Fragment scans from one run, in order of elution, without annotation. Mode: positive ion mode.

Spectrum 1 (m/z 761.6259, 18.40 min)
strong (>30%): 184.106 633.853 703.631 719.559 743.658 761.615
medium (5-30%): 185.998 265.298 280.705 452.131 454.269 476.368 478.343 501.600 502.340 504.454 505.293 506.525 522.350 523.309 526.487 576.593 599.550 617.524 619.562 620.982 621.700 638.651 639.603 682.358 729.741 732.689 739.273
weak (<5%): 340.304 431.272 611.613

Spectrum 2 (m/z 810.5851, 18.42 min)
strong (>30%): 184.073
medium (5-30%): 185.077 186.078
weak (<5%): 125.000 187.081

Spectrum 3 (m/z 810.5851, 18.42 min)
strong (>30%): 184.026
medium (5-30%): 185.020 186.083
weak (<5%): 187.078

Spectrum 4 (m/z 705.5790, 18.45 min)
strong (>30%): 184.027
medium (5-30%): 185.015 186.055 687.582
weak (<5%): 686.580

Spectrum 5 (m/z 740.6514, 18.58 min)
strong (>30%): 184.017
medium (5-30%): 185.027 186.015 599.481 722.651
weak (<5%): 710.845

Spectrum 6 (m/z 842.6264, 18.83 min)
strong (>30%): 784.605
medium (5-30%): 783.668 804.619
weak (<5%): 184.142 805.550

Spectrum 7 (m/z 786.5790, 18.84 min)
strong (>30%): 184.073 185.077 186.078
medium (5-30%): 187.081
weak (<5%): 125.000 645.486

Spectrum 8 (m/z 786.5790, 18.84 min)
strong (>30%): 184.042 185.072 186.157
medium (5-30%): 187.122 645.633 743.553
weak (<5%): 663.621

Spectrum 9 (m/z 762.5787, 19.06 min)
strong (>30%): 184.073 185.077 186.078
medium (5-30%): 187.081
weak (<5%): 125.000

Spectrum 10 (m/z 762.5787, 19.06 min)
strong (>30%): 184.016 185.047 186.014
medium (5-30%): 187.016
weak (<5%): 188.041 498.413

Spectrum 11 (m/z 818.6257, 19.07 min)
strong (>30%): 760.622
medium (5-30%): 184.047 677.624 759.721 780.618
weak (<5%): 631.709 786.758 808.773

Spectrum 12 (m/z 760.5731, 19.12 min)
strong (>30%): 184.073
medium (5-30%): 185.077 186.078
weak (<5%): 125.000

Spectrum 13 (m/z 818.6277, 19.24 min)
strong (>30%): 184.028 759.615 760.611
medium (5-30%): 780.621 781.455
weak (<5%): 676.610 677.657

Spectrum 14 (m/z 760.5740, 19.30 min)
strong (>30%): 184.067
medium (5-30%): 185.063 186.069

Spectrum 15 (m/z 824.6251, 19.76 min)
strong (>30%): 765.512 766.598
medium (5-30%): 184.189 544.255 764.590 792.571
weak (<5%): 544.860 570.495 625.683

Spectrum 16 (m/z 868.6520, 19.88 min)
strong (>30%): 810.620
medium (5-30%): 808.603
weak (<5%): 809.682

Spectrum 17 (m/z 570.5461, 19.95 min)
strong (>30%): 225.140 272.256
medium (5-30%): 135.110 254.231 271.268 273.249 328.338 496.586
weak (<5%): 121.065 123.047 148.973 151.110 153.129 158.124 163.133 172.210 299.234 346.284 514.485 552.381 553.513

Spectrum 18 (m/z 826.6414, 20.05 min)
strong (>30%): 767.565 768.602
medium (5-30%): 184.126 462.293 544.288 808.604
weak (<5%): 193.082 221.994 641.571 675.031 723.626 765.461 793.808 809.670 817.621

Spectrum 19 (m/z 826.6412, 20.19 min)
strong (>30%): 603.676 767.557 768.579
medium (5-30%): 184.031 405.298 481.263 520.451 612.918 627.574 643.610 794.674 796.207
weak (<5%): 185.092 339.341 491.407 493.382 542.257 544.348 545.308 600.698 629.653 657.809 684.371 685.723 725.574 783.592 808.602 810.517

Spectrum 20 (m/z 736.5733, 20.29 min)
strong (>30%): 184.073
medium (5-30%): 185.077 186.078
weak (<5%): 125.000

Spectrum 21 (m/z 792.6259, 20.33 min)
strong (>30%): 734.558
medium (5-30%): 184.050 651.592 733.579
weak (<5%): 526.320 607.549 732.554

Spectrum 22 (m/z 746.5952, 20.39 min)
strong (>30%): 184.093
medium (5-30%): 185.107 186.096 703.539
weak (<5%): 386.366 605.600 623.665

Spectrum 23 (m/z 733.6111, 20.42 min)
strong (>30%): 184.054 185.050
medium (5-30%): 186.093 715.711

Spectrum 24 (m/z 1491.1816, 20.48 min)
strong (>30%): 731.615 760.616 943.705
medium (5-30%): 774.636 943.022
weak (<5%): 745.619

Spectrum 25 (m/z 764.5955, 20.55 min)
strong (>30%): 184.073 185.077 186.078
medium (5-30%): 187.081
weak (<5%): 125.000

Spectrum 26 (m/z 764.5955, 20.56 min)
strong (>30%): 184.071 185.087 186.064
medium (5-30%): 187.065
weak (<5%): 188.156

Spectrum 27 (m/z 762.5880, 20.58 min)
strong (>30%): 184.024
medium (5-30%): 185.018 186.017

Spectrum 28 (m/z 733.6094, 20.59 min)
strong (>30%): 184.072
medium (5-30%): 185.056 186.074 715.706

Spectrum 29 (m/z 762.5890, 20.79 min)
strong (>30%): 184.078
medium (5-30%): 185.089 186.087 378.324 385.351

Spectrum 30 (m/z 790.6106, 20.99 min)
strong (>30%): 184.073 185.077 186.078
medium (5-30%): 187.081
weak (<5%): 125.000

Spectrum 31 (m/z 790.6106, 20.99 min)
strong (>30%): 183.998 185.015 186.021
medium (5-30%): 187.076
weak (<5%): 527.341

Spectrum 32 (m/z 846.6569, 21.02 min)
strong (>30%): 788.691
medium (5-30%): 183.979 787.755 808.624
weak (<5%): 809.772

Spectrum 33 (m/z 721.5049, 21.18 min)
strong (>30%): 184.140 280.274 704.671
medium (5-30%): 185.009 574.625 580.703 583.460 597.235 645.551 663.379
weak (<5%): 361.290 595.124

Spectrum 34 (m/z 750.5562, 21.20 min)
strong (>30%): 184.073 495.265 551.328 607.391
medium (5-30%): 146.982 185.077 663.453
weak (<5%): 186.078 387.290 439.203 626.520

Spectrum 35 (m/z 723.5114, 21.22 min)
strong (>30%): 663.585 664.494
medium (5-30%): 598.587 599.700 607.510 625.617 705.704
weak (<5%): 184.204 577.615 581.689 582.741 603.535 608.443 609.173 665.137 715.100

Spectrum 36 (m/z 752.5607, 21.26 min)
strong (>30%): 390.246 611.516
medium (5-30%): 363.263 364.218 389.283 664.525 665.448 734.619

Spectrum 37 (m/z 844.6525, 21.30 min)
strong (>30%): 659.675 785.566 786.698
medium (5-30%): 184.048 752.571 760.501 784.626 812.643
weak (<5%): 268.149 502.474 550.512 703.801

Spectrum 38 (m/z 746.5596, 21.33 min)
strong (>30%): 184.073
medium (5-30%): 185.077 605.542
weak (<5%): 604.538

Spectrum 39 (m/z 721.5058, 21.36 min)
strong (>30%): 184.073
medium (5-30%): 185.077 186.078

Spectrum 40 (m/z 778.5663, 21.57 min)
strong (>30%): 386.312 390.310 392.310 393.326 394.316 760.629
medium (5-30%): 385.315 387.286 389.341 637.614
weak (<5%): 759.656

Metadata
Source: Homo sapiens
Instrument: LTQ Velos ETD
Study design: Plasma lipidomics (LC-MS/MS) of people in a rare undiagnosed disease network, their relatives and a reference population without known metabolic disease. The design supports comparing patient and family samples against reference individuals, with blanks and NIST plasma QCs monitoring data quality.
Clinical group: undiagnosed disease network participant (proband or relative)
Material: blood plasma
Method: LC-MS/MS lipidomics positive mode
Project: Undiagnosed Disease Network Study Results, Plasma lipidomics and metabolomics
